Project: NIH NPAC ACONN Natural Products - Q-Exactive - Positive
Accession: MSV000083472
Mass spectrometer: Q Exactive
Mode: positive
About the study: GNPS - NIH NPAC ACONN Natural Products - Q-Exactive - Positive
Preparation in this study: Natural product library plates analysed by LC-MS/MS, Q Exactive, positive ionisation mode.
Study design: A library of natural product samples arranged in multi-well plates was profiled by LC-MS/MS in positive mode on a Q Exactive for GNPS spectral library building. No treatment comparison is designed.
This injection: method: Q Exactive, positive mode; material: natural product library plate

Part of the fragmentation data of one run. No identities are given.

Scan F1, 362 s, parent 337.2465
83.8999 / 36
224.0083 / 251
225.0162 / 274
337.2462 / 999

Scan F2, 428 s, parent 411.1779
90.9682 / 61
150.0049 / 64
165.0906 / 91
189.0516 / 130
203.0687 / 117
260.9544 / 74
298.7273 / 63
365.1009 / 68
411.1836 / 999

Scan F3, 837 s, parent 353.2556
138.8914 / 32
285.0647 / 46
296.0641 / 44
297.0659 / 267
353.2585 / 999

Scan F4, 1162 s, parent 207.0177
84.9598 / 31
115.9640 / 999
116.9720 / 63
133.9746 / 389
156.9908 / 57
165.1140 / 26
165.9909 / 70
184.0015 / 102
